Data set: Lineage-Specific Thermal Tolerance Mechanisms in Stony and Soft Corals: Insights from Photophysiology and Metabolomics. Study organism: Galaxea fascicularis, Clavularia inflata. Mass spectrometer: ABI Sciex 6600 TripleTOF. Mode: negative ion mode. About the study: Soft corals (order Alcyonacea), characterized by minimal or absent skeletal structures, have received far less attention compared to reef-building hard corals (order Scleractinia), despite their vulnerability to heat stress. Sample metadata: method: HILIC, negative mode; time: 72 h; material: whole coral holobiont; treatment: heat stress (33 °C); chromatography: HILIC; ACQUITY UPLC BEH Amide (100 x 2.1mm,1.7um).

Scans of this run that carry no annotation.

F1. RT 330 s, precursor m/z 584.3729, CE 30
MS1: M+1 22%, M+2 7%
  243.1503:5%
  416.7618:2%
  584.3747:100%

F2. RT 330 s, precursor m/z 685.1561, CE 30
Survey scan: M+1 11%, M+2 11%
  587.1818:100%

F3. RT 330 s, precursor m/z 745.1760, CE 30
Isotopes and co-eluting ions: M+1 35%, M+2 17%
  587.1804:100%
  685.1733:5%

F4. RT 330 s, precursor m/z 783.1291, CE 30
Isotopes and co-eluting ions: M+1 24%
  587.1786:100%
  685.1846:4%

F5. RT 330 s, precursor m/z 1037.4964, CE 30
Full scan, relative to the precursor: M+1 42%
  721.2407:8%
  977.4571:45%
  977.4859:100%

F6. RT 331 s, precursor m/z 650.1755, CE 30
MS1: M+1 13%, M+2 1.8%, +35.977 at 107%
  61.9873:65%
  512.7021:36%
  587.1804:31%
  588.1890:8%
  590.1953:100%
  590.2294:23%

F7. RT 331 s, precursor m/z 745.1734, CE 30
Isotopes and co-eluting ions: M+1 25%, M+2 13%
  156.9907:3%
  587.1813:100%
  625.1327:6%
  685.1680:6%

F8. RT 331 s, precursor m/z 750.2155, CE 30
  162.0208:53%
  587.1807:100%
  650.6094:8%
  750.2097:17%

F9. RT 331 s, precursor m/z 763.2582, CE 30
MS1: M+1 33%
  175.0716:100%
  701.0539:12%
  745.0773:6%

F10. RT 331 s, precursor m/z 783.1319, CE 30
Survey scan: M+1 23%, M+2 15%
  552.6898:5%
  587.1780:100%
  625.1287:4%
  685.1754:5%

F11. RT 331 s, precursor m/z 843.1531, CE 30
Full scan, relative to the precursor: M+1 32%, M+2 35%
  156.9876:4%
  587.1841:100%
  625.1404:11%
  685.1270:16%
  685.1572:41%
  685.1840:11%
  723.1226:7%

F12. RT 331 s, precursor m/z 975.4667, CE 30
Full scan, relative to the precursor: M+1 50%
  975.4124:12%
  975.4681:100%
  975.5027:15%
  975.5620:3%

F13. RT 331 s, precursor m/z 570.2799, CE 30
  374.7904:56%
  526.2678:100%

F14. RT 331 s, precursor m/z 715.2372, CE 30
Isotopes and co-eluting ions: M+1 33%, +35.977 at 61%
  127.0498:5%
  587.1306:5%
  587.1856:100%
  671.4192:4%
  715.2442:4%

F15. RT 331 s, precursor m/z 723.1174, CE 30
  113.0314:3%
  135.0280:30%
  449.0739:6%
  475.0827:6%
  625.1386:100%
  705.3092:9%

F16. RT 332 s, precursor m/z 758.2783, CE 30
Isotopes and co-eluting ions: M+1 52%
  99.0920:13%
  143.0831:36%
  170.0912:56%
  518.8227:8%
  528.7136:11%
  587.1634:16%
  596.6425:24%
  598.6288:24%
  598.6528:24%
  598.6855:16%
  652.6316:8%
  696.6117:9%
  758.2804:100%

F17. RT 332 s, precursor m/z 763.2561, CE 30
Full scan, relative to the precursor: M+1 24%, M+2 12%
  131.0454:8%
  175.0702:100%
  701.0503:6%

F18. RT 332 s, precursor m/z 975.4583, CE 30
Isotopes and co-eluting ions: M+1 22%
  162.0217:4%
  975.4704:100%

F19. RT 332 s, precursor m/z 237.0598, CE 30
  59.0148:21%
  59.9856:15%
  59.9929:6%
  85.0268:4%
  89.0239:7%
  98.9491:100%
  158.9595:35%

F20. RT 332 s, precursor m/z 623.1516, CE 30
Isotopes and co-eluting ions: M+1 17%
  587.1770:100%
  623.1457:65%

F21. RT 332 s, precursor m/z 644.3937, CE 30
  582.6716:23%
  600.3795:9%
  644.4011:100%

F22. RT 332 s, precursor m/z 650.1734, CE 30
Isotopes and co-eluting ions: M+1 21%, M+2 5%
  61.9892:100%
  588.1789:16%
  589.1867:27%
  590.1800:38%
  590.2047:16%

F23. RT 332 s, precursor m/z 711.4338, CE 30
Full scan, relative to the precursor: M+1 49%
  711.4112:28%
  711.4444:100%
  711.8406:12%

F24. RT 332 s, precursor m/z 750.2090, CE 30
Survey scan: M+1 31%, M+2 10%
  160.0672:11%
  162.0223:86%
  587.1776:53%
  750.2149:100%

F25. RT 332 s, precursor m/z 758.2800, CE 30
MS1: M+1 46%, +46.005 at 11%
  170.0928:100%
  528.7191:22%
  587.1957:12%

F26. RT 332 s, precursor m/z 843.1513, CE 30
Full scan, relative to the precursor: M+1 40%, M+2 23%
  587.1764:100%
  625.1353:8%
  685.1307:26%
  685.1692:11%
  783.1592:18%

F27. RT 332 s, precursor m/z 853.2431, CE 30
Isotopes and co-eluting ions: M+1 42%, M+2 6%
  105.0156:17%
  156.9938:11%
  175.0231:45%
  265.0539:100%
  265.1406:6%
  265.1543:6%

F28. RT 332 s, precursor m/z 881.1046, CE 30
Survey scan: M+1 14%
  293.1193:62%
  587.1804:100%
  625.1405:39%

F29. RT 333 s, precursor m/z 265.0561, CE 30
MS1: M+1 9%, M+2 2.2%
  44.9992:4%
  56.9986:3%
  59.0133:4%
  75.0089:11%
  87.0084:91%
  105.0188:100%

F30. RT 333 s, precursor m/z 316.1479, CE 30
  96.0440:29%
  99.0166:30%
  131.0853:43%
  170.0939:29%
  281.1096:100%

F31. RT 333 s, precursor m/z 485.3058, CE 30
  228.1801:6%
  324.8186:8%
  441.3177:22%
  485.3089:100%

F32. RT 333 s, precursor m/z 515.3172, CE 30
  145.0993:1%
  162.0215:3%
  216.1378:7%
  441.3280:4%
  471.3035:27%
  485.2902:11%
  485.3073:7%
  515.3167:100%

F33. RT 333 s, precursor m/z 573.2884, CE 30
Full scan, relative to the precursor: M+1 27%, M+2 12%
  167.0816:9%
  397.2172:22%
  494.2309:15%
  529.2892:8%
  538.2594:5%
  543.2488:26%
  573.2907:100%

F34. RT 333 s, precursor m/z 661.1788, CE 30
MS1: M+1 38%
  72.9946:100%
  587.1904:95%

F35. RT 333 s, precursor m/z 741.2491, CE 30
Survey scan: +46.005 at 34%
  153.0634:100%
  587.1718:98%

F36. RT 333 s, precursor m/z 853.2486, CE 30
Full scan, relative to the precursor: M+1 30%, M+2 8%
  105.0189:9%
  175.0234:12%
  265.0545:100%

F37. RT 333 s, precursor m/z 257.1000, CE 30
  59.0145:100%
  114.9697:15%
  114.9791:11%
  158.9639:36%

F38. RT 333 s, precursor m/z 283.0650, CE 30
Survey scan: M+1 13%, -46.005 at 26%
  59.0155:4%
  73.0304:3%
  75.0076:6%
  87.0090:49%
  105.0187:100%
  175.0253:3%
  220.8920:10%

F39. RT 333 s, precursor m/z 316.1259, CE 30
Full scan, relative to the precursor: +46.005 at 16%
  99.0200:100%
  139.0911:59%

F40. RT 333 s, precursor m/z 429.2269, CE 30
  135.0305:100%

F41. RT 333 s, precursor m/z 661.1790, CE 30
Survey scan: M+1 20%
  72.9943:100%

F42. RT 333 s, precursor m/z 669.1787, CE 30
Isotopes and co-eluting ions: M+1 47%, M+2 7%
  281.0084:3%
  449.0567:4%
  587.1768:13%
  609.1604:34%
  625.1438:100%
  625.1713:7%

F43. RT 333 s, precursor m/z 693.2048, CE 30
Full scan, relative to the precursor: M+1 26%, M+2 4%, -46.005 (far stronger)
  105.0204:85%
  508.0323:93%
  587.1837:100%

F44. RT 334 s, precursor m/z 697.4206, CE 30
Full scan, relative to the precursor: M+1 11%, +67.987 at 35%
  287.0057:2%
  667.4106:12%
  697.4251:100%

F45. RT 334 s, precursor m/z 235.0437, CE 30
  44.9998:12%
  65.9995:22%
  87.0161:25%
  105.0217:100%

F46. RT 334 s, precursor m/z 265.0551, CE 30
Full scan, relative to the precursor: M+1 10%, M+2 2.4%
  44.9983:4%
  59.0143:6%
  75.0080:11%
  87.0084:80%
  105.0187:100%

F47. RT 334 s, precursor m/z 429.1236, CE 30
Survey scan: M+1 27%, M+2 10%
  59.0135:4%
  105.0171:4%
  127.0485:4%
  135.0316:100%
  411.2188:18%

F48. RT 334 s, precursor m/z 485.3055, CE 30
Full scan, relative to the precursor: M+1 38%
  145.0980:6%
  216.1336:1%
  228.1731:4%
  242.0574:2%
  386.2239:1%
  441.3133:4%
  455.2206:3%
  468.2771:2%
  485.3053:100%

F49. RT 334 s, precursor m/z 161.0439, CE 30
  59.0152:9%
  60.9937:100%
  72.9702:12%

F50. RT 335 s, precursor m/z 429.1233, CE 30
  135.0307:100%

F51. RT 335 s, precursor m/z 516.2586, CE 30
  145.0892:12%
  162.0243:7%
  186.1267:5%
  244.1436:10%
  244.1689:4%
  366.1673:25%
  392.1690:8%
  454.2252:11%
  454.2527:8%
  472.2936:100%
  486.3157:24%
  498.2150:20%
  498.3000:10%

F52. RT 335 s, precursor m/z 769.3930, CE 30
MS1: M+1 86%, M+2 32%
  769.3798:100%
  769.4674:12%
  769.5114:8%

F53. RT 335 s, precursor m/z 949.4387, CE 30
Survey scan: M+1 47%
  721.2294:4%
  949.4444:100%

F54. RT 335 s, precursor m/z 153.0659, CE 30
  53.0301:100%

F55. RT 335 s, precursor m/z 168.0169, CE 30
  41.0152:100%

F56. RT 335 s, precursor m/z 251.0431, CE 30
  61.9868:100%

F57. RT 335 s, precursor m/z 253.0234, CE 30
  109.0781:100%
  174.9381:39%

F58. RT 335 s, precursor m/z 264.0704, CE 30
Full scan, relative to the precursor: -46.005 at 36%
  61.9907:100%
  71.0128:27%
  86.0248:59%
  89.0073:60%
  105.0207:98%
  117.0120:34%

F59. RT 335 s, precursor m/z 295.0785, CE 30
  59.0154:100%

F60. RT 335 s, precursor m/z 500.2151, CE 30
  144.0827:3%
  237.1085:16%
  239.1136:6%
  330.1555:7%
  343.1783:2%
  354.1783:7%
  385.1813:36%
  500.2083:100%

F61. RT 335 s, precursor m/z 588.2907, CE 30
  66.0691:9%
  89.0235:100%
  113.0232:45%
  149.0406:78%
  324.0971:19%
  412.1053:65%
  500.2406:47%
  558.2751:75%

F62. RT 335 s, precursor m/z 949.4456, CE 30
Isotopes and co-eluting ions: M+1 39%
  322.0893:3%
  949.4468:100%

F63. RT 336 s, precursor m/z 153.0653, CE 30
  81.0337:100%
